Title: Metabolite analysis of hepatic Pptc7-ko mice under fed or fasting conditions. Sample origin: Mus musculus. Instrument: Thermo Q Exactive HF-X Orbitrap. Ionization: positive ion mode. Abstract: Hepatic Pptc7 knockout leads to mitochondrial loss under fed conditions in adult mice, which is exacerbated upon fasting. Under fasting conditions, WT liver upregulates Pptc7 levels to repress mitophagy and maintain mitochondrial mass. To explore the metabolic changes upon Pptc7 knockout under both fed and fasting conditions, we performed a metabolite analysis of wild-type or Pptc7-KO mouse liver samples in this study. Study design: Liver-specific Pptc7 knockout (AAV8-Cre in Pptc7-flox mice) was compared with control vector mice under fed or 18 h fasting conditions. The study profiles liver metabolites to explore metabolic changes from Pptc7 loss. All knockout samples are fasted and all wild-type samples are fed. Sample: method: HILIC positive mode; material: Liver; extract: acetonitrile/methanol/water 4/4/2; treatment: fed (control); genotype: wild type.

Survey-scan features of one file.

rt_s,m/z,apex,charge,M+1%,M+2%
618,460.2686,3.2e5,1,32,-
619,88.0761,3.4e6,-,-,-
619,116.0707,1.7e6,-,-,-
619,247.1284,1.5e6,-,-,-
619,188.1278,1.3e6,1,12,-
619,100.0872,1.0e6,1,9,-
619,649.1040,4.1e5,-,-,-
619,792.5315,3.6e5,1,48,-
619,152.0704,2.8e5,-,-,-
619,70.0657,1.9e6,1,5,-
619,97.0764,4.5e5,-,-,-
619,100.0396,4.4e5,-,-,-
619,84.0642,4.3e5,-,-,-
619,84.0449,2.8e5,-,-,-
620,102.0553,3.2e6,1,6,-
620,688.1132,2.8e6,1,22,6
620,74.0606,2.1e6,1,4,-
620,400.1320,1.3e6,1,16,-
620,664.1155,1.1e6,1,27,-
620,161.0918,6.2e5,-,-,-
620,710.0950,6.0e5,1,24,-
620,138.0548,5.4e5,-,-,-
620,704.0804,3.5e5,1,25,-
620,185.9595,2.1e6,-,-,-
620,211.0120,2.0e6,-,-,-
620,144.1017,1.9e6,-,-,-
620,316.9819,1.7e6,-,-,-
620,378.1500,1.3e6,1,15,-
620,463.9782,1.2e6,-,-,-
620,197.0893,8.8e5,-,-,-
620,332.9556,7.8e5,-,-,-
620,359.2030,6.1e5,-,-,-
620,479.9525,5.4e5,-,-,-
620,246.1445,4.3e5,-,-,-
620,860.1449,4.1e5,1,27,-
620,610.9748,4.0e5,-,-,-
620,253.0814,3.4e5,-,-,-
620,187.0710,3.3e5,-,-,-
620,343.1064,3.1e5,-,-,-
620,234.0869,2.9e5,-,-,-
